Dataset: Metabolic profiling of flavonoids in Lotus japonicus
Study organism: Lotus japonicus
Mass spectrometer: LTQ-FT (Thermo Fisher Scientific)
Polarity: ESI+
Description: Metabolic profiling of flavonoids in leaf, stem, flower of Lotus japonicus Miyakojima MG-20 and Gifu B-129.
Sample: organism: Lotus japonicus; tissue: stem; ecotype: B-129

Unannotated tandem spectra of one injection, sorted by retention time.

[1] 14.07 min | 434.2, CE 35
peak	m/z	intensité
1	136.2	5
2	147.2	4
3	165.1	15
4	182.0	100

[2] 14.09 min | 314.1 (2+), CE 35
peak	m/z	intensité
1	130.1	84
2	131.2	4
3	231.2	4
4	240.7	17
5	249.6	63
6	250.2	12
7	269.3	10
8	273.8	11
9	276.8	15
10	282.6	33
11	283.8	5
12	296.4	5
13	297.2	6
14	305.5	82
15	306.3	21
16	369.1	100
17	370.1	17
18	371.2	11
19	409.2	7
20	423.2	4
21	498.1	72
22	499.2	16
23	500.2	6
24	538.1	9
25	552.2	4

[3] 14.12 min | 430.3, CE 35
peak	m/z	intensité
1	136.2	4
2	147.1	3
3	165.1	8
4	173.0	8
5	182.1	64
6	249.1	100
7	250.1	7

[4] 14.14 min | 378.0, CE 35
peak	m/z	intensité
1	308.0	6
2	309.0	15
3	309.9	100
4	311.0	11

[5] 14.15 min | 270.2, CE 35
peak	m/z	intensité
1	252.9	100
2	254.0	4

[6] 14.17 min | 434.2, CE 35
peak	m/z	intensité
1	136.1	5
2	147.1	4
3	165.1	14
4	182.0	100

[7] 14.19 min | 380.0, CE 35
peak	m/z	intensité
1	310.0	18
2	310.9	39
3	311.9	100
4	313.0	11

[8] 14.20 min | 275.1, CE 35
peak	m/z	intensité
1	96.1	5
2	97.1	6
3	107.0	13
4	114.1	18
5	127.2	5
6	155.9	8
7	165.6	11
8	185.1	62
9	189.4	9
10	190.4	8
11	200.6	8
12	201.3	6
13	213.7	10
14	214.6	18
15	227.2	29
16	229.2	100
17	230.3	7
18	232.1	13
19	233.1	29
20	234.9	26
21	238.3	8
22	240.8	10
23	243.0	4
24	253.7	29
25	256.1	24
26	257.2	57
27	258.2	23
28	266.0	17

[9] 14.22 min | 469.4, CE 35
peak	m/z	intensité
1	182.2	7
2	235.2	15
3	297.1	3
4	306.2	7
5	320.1	4
6	328.2	5
7	343.3	6
8	344.2	18
9	371.2	4
10	373.1	11
11	374.1	35
12	375.1	100
13	375.7	8
14	379.1	8
15	402.5	3
16	405.1	3
17	405.9	4
18	422.1	3
19	422.9	12
20	423.9	3
21	425.1	5
22	427.0	4
23	428.9	3
24	449.2	5
25	450.0	28
26	451.0	41
27	452.0	11

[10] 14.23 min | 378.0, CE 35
peak	m/z	intensité
1	308.1	5
2	309.2	21
3	310.0	100
4	310.9	14

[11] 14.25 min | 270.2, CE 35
peak	m/z	intensité
1	252.9	100
2	254.1	7

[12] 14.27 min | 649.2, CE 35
peak	m/z	intensité
1	255.2	13
2	284.9	73
3	307.0	42
4	309.0	13
5	314.8	8
6	322.8	17
7	325.0	53
8	326.7	66
9	342.9	32
10	364.8	75
11	391.1	8
12	441.2	10
13	446.7	11
14	456.9	64
15	458.8	100
16	467.1	7
17	474.8	14
18	496.5	19
19	498.5	14
20	515.1	8
21	516.8	87
22	520.2	17
23	557.7	12
24	561.1	11
25	562.2	8
26	613.0	11
27	630.5	30
28	631.3	25

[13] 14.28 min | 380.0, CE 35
peak	m/z	intensité
1	310.1	18
2	311.0	39
3	312.0	100
4	313.0	11

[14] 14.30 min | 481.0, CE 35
peak	m/z	intensité
1	438.0	52
2	439.1	13
3	440.0	100
4	441.0	16
5	455.6	6
6	456.9	7
7	457.6	11

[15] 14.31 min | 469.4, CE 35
peak	m/z	intensité
1	235.2	39
2	237.1	13
3	293.1	13
4	306.0	18
5	307.1	18
6	308.1	21
7	373.2	34
8	374.3	24
9	375.2	100
10	388.1	24
11	395.1	24
12	402.1	40
13	402.7	32
14	404.0	14
15	421.4	13
16	422.9	91
17	424.0	20
18	425.1	12
19	427.0	13
20	427.9	22
21	432.1	26
22	435.0	15
23	447.9	12
24	449.2	15
25	450.0	75
26	451.0	94
27	452.1	40
28	453.2	22

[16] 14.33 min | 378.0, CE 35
peak	m/z	intensité
1	308.0	5
2	309.2	23
3	310.0	100
4	311.0	11

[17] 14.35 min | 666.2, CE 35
peak	m/z	intensité
1	285.0	14
2	307.0	5
3	325.0	9
4	326.9	6
5	342.7	4
6	364.8	11
7	457.0	8
8	458.3	5
9	458.9	24
10	474.9	4
11	496.6	6
12	516.1	3
13	516.7	24
14	630.8	12
15	648.6	100

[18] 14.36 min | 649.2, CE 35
peak	m/z	intensité
1	211.1	7
2	255.1	11
3	285.0	48
4	286.9	9
5	306.9	29
6	309.2	10
7	314.7	7
8	325.0	54
9	326.2	10
10	327.0	42
11	342.3	7
12	343.0	15
13	364.7	47
14	441.1	14
15	456.5	9
16	457.1	34
17	458.8	100
18	474.8	9
19	478.7	8
20	486.0	7
21	496.6	14
22	498.9	13
23	516.5	60
24	562.9	7
25	567.3	5
26	613.0	12
27	630.8	27
28	631.6	10

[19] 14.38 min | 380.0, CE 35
peak	m/z	intensité
1	309.9	15
2	310.9	41
3	311.9	100
4	312.9	13

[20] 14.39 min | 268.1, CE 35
peak	m/z	intensité
1	136.0	100
2	137.1	10
3	250.1	13

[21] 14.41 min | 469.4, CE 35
peak	m/z	intensité
1	235.3	81
2	268.0	14
3	306.1	9
4	307.0	17
5	321.5	13
6	373.2	35
7	374.3	18
8	375.3	13
9	383.5	9
10	402.7	14
11	404.1	11
12	422.0	17
13	422.9	53
14	423.9	32
15	425.2	15
16	426.2	11
17	426.9	9
18	427.9	11
19	428.8	15
20	432.1	19
21	434.2	14
22	437.0	11
23	445.7	10
24	448.0	24
25	450.0	100
26	451.1	61
27	452.0	48
28	453.2	11

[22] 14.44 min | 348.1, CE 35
peak	m/z	intensité
1	209.2	3
2	227.0	100
3	303.2	4

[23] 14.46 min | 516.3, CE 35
peak	m/z	intensité
1	268.1	100

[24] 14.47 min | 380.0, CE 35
peak	m/z	intensité
1	310.0	14
2	311.0	40
3	311.9	100
4	312.9	12

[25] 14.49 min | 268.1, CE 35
peak	m/z	intensité
1	136.1	100
2	137.1	8

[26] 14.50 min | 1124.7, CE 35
peak	m/z	intensité
1	994.5	7
2	995.6	4
3	1065.6	100
4	1066.6	61
5	1067.6	18
6	1068.6	5
7	1095.7	5
8	1105.7	22
9	1106.6	15
10	1107.7	5

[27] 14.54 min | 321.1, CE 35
peak	m/z	intensité
1	130.1	60
2	131.1	5
3	193.2	12
4	231.0	3
5	247.6	7
6	248.3	3
7	256.7	100
8	257.8	6
9	259.2	3
10	275.2	5
11	276.5	6
12	279.2	11
13	280.4	9
14	281.2	7
15	289.8	22
16	290.8	3
17	303.1	8
18	312.5	51
19	313.2	13

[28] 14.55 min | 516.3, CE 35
peak	m/z	intensité
1	268.1	100

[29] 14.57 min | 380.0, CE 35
peak	m/z	intensité
1	310.0	18
2	310.9	43
3	311.9	100
4	312.9	12

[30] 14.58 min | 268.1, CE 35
peak	m/z	intensité
1	136.1	100
2	137.1	9

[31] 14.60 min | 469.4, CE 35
peak	m/z	intensité
1	193.1	14
2	235.2	22
3	305.4	8
4	306.3	10
5	321.2	14
6	322.1	13
7	337.9	14
8	344.2	8
9	372.5	9
10	373.3	59
11	374.3	18
12	375.4	11
13	387.8	11
14	395.0	22
15	401.9	12
16	402.7	9
17	407.9	11
18	421.8	15
19	422.9	100
20	423.9	30
21	425.1	11
22	427.0	16
23	433.0	9
24	447.9	37
25	450.0	36
26	451.1	33
27	452.2	14
28	458.9	8

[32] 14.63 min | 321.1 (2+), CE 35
peak	m/z	intensité
1	130.1	61
2	191.1	5
3	193.1	8
4	198.2	3
5	247.7	5
6	248.4	4
7	256.8	100
8	257.7	11
9	275.8	6
10	279.3	5
11	280.4	5
12	281.2	7
13	289.6	21
14	290.4	8
15	303.1	4
16	312.1	13
17	312.8	51
18	383.1	88
19	384.1	12
20	385.2	6
21	405.2	4
22	423.1	9
23	512.1	62
24	513.2	12
25	514.3	6
26	552.1	7

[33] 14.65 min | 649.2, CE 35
peak	m/z	intensité
1	231.0	7
2	255.0	17
3	284.9	71
4	306.9	41
5	309.1	28
6	314.5	9
7	322.9	13
8	325.2	79
9	326.8	72
10	342.9	32
11	362.8	7
12	364.7	64
13	440.9	13
14	446.3	10
15	457.0	58
16	458.8	100
17	474.9	8
18	496.7	20
19	498.6	17
20	516.0	9
21	516.7	92
22	555.4	10
23	562.3	9
24	601.9	6
25	612.9	13
26	629.2	7
27	630.3	16
28	631.1	41

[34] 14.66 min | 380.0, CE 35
peak	m/z	intensité
1	310.0	33
2	311.0	42
3	312.0	100
4	313.0	11

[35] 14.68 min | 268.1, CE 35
peak	m/z	intensité
1	136.1	100
2	137.1	8
3	250.1	26
4	251.1	4

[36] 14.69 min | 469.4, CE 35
peak	m/z	intensité
1	235.2	96
2	288.2	26
3	297.0	46
4	306.3	80
5	308.1	29
6	321.5	34
7	333.1	42
8	344.2	34
9	365.9	25
10	373.1	64
11	374.5	52
12	375.3	42
13	387.7	34
14	402.0	37
15	402.7	99
16	408.6	33
17	422.1	55
18	423.0	74
19	423.9	81
20	425.0	52
21	426.0	28
22	426.9	36
23	447.6	62
24	449.9	100
25	451.0	75
26	452.0	83
27	452.9	34
28	461.8	26

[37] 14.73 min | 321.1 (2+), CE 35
peak	m/z	intensité
1	130.0	70
2	131.1	4
3	193.1	4
4	231.2	4
5	238.6	4
6	247.7	10
7	256.7	100
8	257.8	6
9	276.2	3
10	280.6	6
11	289.7	26
12	303.5	6
13	312.1	12
14	312.8	45
15	313.7	5
16	383.1	75
17	384.2	10
18	385.3	6
19	423.1	5
20	512.1	54
21	513.1	11
22	514.2	7
23	552.2	11

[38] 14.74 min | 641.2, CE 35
peak	m/z	intensité
1	383.1	96
2	384.2	13
3	494.2	4
4	512.1	100
5	513.1	17
6	623.1	21
7	624.2	4

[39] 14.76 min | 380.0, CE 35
peak	m/z	intensité
1	310.0	36
2	310.9	41
3	311.9	100
4	312.9	11

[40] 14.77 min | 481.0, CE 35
peak	m/z	intensité
1	438.0	23
2	439.2	19
3	440.0	100
4	441.0	18
5	456.7	4
6	457.6	18

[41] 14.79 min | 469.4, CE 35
peak	m/z	intensité
1	235.2	61
2	295.1	24
3	297.1	25
4	306.1	20
5	307.2	30
6	321.2	52
7	322.0	34
8	333.4	43
9	340.1	25
10	350.1	19
11	351.3	25
12	370.2	19
13	373.2	47
14	374.5	35
15	375.3	21
16	402.5	100
17	408.0	18
18	422.4	20
19	423.1	42
20	424.0	43
21	425.1	19
22	426.8	29
23	428.0	22
24	450.1	40
25	451.1	67
26	452.1	44
27	458.9	17
28	459.8	18

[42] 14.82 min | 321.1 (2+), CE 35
peak	m/z	intensité
1	130.0	66
2	131.1	5
3	238.7	6
4	247.7	8
5	256.7	100
6	257.7	7
7	276.8	3
8	280.5	5
9	289.7	26
10	290.8	4
11	303.5	5
12	312.5	46
13	313.2	12
14	383.1	68
15	384.1	13
16	385.1	8
17	423.1	6
18	512.1	49
19	513.1	13
20	514.1	5
21	552.1	12

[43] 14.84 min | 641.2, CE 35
peak	m/z	intensité
1	383.1	87
2	384.1	14
3	494.2	5
4	512.1	100
5	513.2	18
6	623.1	19
7	624.2	3

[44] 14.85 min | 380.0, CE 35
peak	m/z	intensité
1	310.0	17
2	310.9	43
3	311.9	100
4	313.0	13

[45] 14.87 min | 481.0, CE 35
peak	m/z	intensité
1	438.0	29
2	439.2	19
3	440.0	100
4	441.0	17
5	455.5	4
6	456.6	4
7	457.5	16

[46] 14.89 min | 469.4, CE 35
peak	m/z	intensité
1	235.3	68
2	241.0	22
3	245.2	15
4	297.2	15
5	321.2	54
6	322.1	13
7	340.1	17
8	343.3	30
9	353.8	16
10	367.2	28
11	373.1	28
12	374.0	34
13	379.0	21
14	387.3	14
15	402.1	34
16	402.7	100
17	422.0	29
18	423.1	32
19	423.9	33
20	425.1	41
21	427.4	53
22	428.5	18
23	432.2	22
24	434.2	19
25	449.5	14
26	450.2	47
27	451.2	43
28	452.2	14

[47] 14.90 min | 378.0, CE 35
peak	m/z	intensité
1	308.0	7
2	309.2	21
3	309.9	100
4	311.0	15

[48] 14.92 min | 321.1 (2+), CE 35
peak	m/z	intensité
1	130.1	60
2	131.2	4
3	238.6	6
4	247.7	16
5	256.7	100
6	257.7	14
7	276.0	4
8	280.7	6
9	281.5	4
10	289.8	20
11	290.7	3
12	312.5	43
13	313.1	7
14	383.2	83
15	384.2	19
16	385.3	5
17	423.0	9
18	494.1	3
19	512.1	61
20	513.2	15
21	514.3	5
22	552.2	13

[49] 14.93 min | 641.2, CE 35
peak	m/z	intensité
1	383.1	85
2	384.3	13
3	494.2	4
4	512.1	100
5	513.2	16
6	623.1	18
7	624.3	5

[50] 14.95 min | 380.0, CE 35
peak	m/z	intensité
1	310.0	21
2	310.9	42
3	311.9	100
4	312.9	12

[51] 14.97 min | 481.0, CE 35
peak	m/z	intensité
1	438.0	28
2	439.2	17
3	440.0	100
4	441.0	15
5	455.6	5
6	457.5	16
